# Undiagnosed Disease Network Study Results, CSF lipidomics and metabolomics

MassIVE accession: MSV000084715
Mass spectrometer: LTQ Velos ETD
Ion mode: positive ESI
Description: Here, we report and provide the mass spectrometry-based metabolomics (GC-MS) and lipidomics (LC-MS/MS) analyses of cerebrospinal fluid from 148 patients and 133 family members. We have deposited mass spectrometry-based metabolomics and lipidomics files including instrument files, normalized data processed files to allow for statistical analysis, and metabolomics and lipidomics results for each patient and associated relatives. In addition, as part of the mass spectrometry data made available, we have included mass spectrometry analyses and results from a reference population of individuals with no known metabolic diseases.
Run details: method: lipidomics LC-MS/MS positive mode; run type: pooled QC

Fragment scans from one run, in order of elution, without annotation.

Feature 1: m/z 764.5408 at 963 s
++++ [over 60%]: 592.4423,570.4626,194.8986 | ++ [5 to 25%]: 610.5129 | + [up to 5%]: 746.5187,569.6848,522.2683,493.1706,448.2278,176.9147

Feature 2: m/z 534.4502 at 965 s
++++ [over 60%]: 517.1887,516.3241,447.3491 | +++ [25 to 60%]: 478.0677,476.1889,474.2724 | ++ [5 to 25%]: 525.6237,499.2589,491.5632,490.3198,488.3033,461.2411,453.2599,403.1107,379.1638,327.2154,269.1018,255.0970

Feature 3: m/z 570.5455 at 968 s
++++ [over 60%]: 272.2402 | +++ [25 to 60%]: 225.1882 | ++ [5 to 25%]: 496.4178,328.3369,273.2344,254.2334,137.1617,135.0695,123.0620 | + [up to 5%]: 553.3422,514.4826,226.2404,207.1763,163.0386,158.1180,151.0440,149.0609,121.0397

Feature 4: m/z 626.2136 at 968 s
++++ [over 60%]: 355.0697 | +++ [25 to 60%]: 281.0510,223.0636 | ++ [5 to 25%]: 429.0877,371.1008,359.0286,341.0174,299.0612,285.0096,266.9983,225.0424 | + [up to 5%]: 297.0819,207.0317,149.0447

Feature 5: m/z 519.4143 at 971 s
++++ [over 60%]: 501.3437 | +++ [25 to 60%]: 457.3642 | ++ [5 to 25%]: 510.1422,487.2146,483.3693,461.2173,445.2681,443.2892,431.1813,427.1562,407.2313,387.1967,346.9110,334.2814,307.2155,281.0749,195.0969,137.0719

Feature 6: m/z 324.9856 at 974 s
++++ [over 60%]: 307.2709 | ++ [5 to 25%]: 308.3257,283.2722,279.1975,267.1691,266.1096,264.9102,261.3192,237.2112,226.2653,209.1572,191.0443,181.2029,167.0787,165.1461,163.1811,155.1202,137.1276

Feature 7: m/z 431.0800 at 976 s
++++ [over 60%]: 361.0256,343.0149 | +++ [25 to 60%]: 149.0447 | ++ [5 to 25%]: 360.0286,359.0273,342.0179,341.0173,326.9833,151.0413,147.0653 | + [up to 5%]: 344.9958,227.0396,225.0420,167.0553,150.0438

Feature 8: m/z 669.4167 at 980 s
++++ [over 60%]: 555.3012,499.2394 | +++ [25 to 60%]: 556.3051,500.2418 | ++ [5 to 25%]: 613.2656,612.3691,611.3633,600.6931,501.9442,444.2414,441.0735,369.1808,212.0394,181.0270,143.8758,117.9587 | + [up to 5%]: 611.0743,521.5112

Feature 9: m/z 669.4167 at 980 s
++++ [over 60%]: 611.2535 | +++ [25 to 60%]: 613.1110 | ++ [5 to 25%]: 651.3119 | + [up to 5%]: 650.2454,634.4147,608.7898,571.5341,537.2258,465.1211,369.1201

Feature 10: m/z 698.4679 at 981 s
++++ [over 60%]: 555.3030,499.2387 | ++ [5 to 25%]: 611.3704,494.4153,472.6640,448.0512,415.0939,387.2412,340.9990,268.3003,248.9961,133.8683

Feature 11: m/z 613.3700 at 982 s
++++ [over 60%]: 501.2459 | +++ [25 to 60%]: 557.3087,500.2430 | ++ [5 to 25%]: 556.3057,499.2386,445.1841,444.1799 | + [up to 5%]: 613.3735

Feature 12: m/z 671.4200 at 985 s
++++ [over 60%]: 612.2899 | +++ [25 to 60%]: 613.4126,611.3315 | ++ [5 to 25%]: 654.3749,653.3547,652.4265,541.1771 | + [up to 5%]: 625.3732,615.1846,607.8463,597.2323,585.4175,576.9241,559.2177,551.4886,483.2710,445.2773,369.1797

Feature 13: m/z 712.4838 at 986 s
++++ [over 60%]: 611.2709 | +++ [25 to 60%]: 695.1108 | ++ [5 to 25%]: 693.5010,682.8190,681.3165,663.4324,661.5116,653.8318,652.5795,626.9337,613.2946,582.3011,576.6561,575.7259,554.4821,475.3383,471.3259,470.2094

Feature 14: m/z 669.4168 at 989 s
++++ [over 60%]: 611.3521 | ++ [5 to 25%]: 653.3883,652.4423,651.7293,644.1245,613.2586,552.4260,549.2361,527.2086,447.3301,417.9380,329.1335,264.8608 | + [up to 5%]: 621.6176,609.3002,568.2947,423.3668,401.2514

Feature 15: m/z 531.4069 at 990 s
++++ [over 60%]: 345.1657 | +++ [25 to 60%]: 513.3433,291.1443,273.1476 | ++ [5 to 25%]: 111.0691 | + [up to 5%]: 512.6985,185.1322,167.1060,125.0539,122.9352

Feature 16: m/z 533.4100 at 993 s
++++ [over 60%]: 347.1081 | +++ [25 to 60%]: 515.2891,346.1165,345.1275,275.0869 | ++ [5 to 25%]: 514.3484,293.0807,292.0983,291.0745,274.1054,273.1061,111.0311 | + [up to 5%]: 513.6265,185.0498,167.0573,125.0440,112.0127

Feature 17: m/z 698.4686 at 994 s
++++ [over 60%]: 611.3356 | ++ [5 to 25%]: 681.3278,680.5369,679.7481,653.9370,639.4969,636.2673,635.3276,612.9481,612.0463,583.4275,563.2027,484.4100,483.3074,459.2169 | + [up to 5%]: 642.3042,613.9839,337.1670

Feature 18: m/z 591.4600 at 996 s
++++ [over 60%]: 574.3252,573.4936,533.4579 | +++ [25 to 60%]: 532.4336 | ++ [5 to 25%]: 572.6852,564.5952,559.1880,555.4939,535.3611,531.2794,529.2411,327.1830,309.1124,300.8434,285.1986,278.9420,255.0027,153.1895

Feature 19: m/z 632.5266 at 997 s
++++ [over 60%]: 102.1275 | +++ [25 to 60%]: 401.1667 | ++ [5 to 25%]: 329.1461 | + [up to 5%]: 402.1652,330.1509,160.9578

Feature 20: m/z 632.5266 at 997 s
++++ [over 60%]: 531.3831,401.2513,329.0989 | +++ [25 to 60%]: 614.5183,392.0984 | ++ [5 to 25%]: 615.4828,613.5107,589.3538,586.7837,574.3206,573.2411,572.0864,569.6882,547.1085,402.2522,393.1836,333.2674,306.9474

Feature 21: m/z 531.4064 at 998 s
++++ [over 60%]: 345.1859 | +++ [25 to 60%]: 513.3148,291.1848,273.1462 | ++ [5 to 25%]: 111.0542 | + [up to 5%]: 512.3278,185.1136,167.1328,125.0228

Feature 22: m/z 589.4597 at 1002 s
++++ [over 60%]: 531.3332 | +++ [25 to 60%]: 571.4761 | ++ [5 to 25%]: 530.5102,529.4037,501.4272,489.5206,293.2206,283.0423 | + [up to 5%]: 546.8564,533.3567,532.0143,525.7439,503.9951,475.4981,425.4308,400.7437,369.1204,263.1208

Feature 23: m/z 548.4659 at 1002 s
++++ [over 60%]: 120.9952 | +++ [25 to 60%]: 102.9846 | ++ [5 to 25%]: 193.0161,121.9990 | + [up to 5%]: 194.0197

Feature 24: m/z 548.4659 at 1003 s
++++ [over 60%]: 380.2551,379.1223,362.1488 | +++ [25 to 60%]: 361.2754,290.1372,289.0829 | ++ [5 to 25%]: 531.4311,530.3997,461.3918,212.0360,210.9983,194.0065,192.9024,167.0849,120.8901 | + [up to 5%]: 489.3230,169.1979,168.1280

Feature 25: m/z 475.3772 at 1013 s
++++ [over 60%]: 419.1240,335.1392,321.1496,307.1109,303.0655,154.9970,141.0254,99.0336 | +++ [25 to 60%]: 457.4071,317.1223,288.9799,169.0721,113.0625 | ++ [5 to 25%]: 401.3511,363.2151,166.9465,149.0039,83.1096

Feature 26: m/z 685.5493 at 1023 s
++++ [over 60%]: 570.4592 | +++ [25 to 60%]: 668.3827 | ++ [5 to 25%]: 667.4409 | + [up to 5%]: 430.1026

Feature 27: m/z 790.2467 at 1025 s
++++ [over 60%]: 355.0697 | +++ [25 to 60%]: 359.0283,341.0178,285.0102,281.0510,237.0793,184.0732 | ++ [5 to 25%]: 729.4605,429.0897,415.0389,299.0614,267.0001,225.0434,223.0634,149.0444 | + [up to 5%]: 311.1020,262.2539,221.0839

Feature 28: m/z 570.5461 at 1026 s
++++ [over 60%]: 272.2645 | +++ [25 to 60%]: 254.2343,225.1757 | ++ [5 to 25%]: 553.3666,514.4124,496.4567,371.2225,328.3062,271.3056,207.1770,149.0740,135.0758,123.1125 | + [up to 5%]: 299.2548,158.1559,151.1527,137.0971,121.0631

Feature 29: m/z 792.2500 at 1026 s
++++ [over 60%]: 184.0732 | ++ [5 to 25%]: 728.4568,549.2275,502.1500,357.0680,356.0699,355.0710,343.0155,341.0167,285.0099,281.0508,237.0786,149.0447 | + [up to 5%]: 503.1502,342.0159,299.0593,239.0754,238.0812

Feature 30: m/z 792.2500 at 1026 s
++++ [over 60%]: 743.0096 | +++ [25 to 60%]: 759.5107,757.2315,505.0899,504.1744,503.0934,431.0610 | ++ [5 to 25%]: 760.5905,741.5139,521.1096,502.1123,447.1469,430.1276,429.1574,373.1494,357.1149,281.0604,184.0955
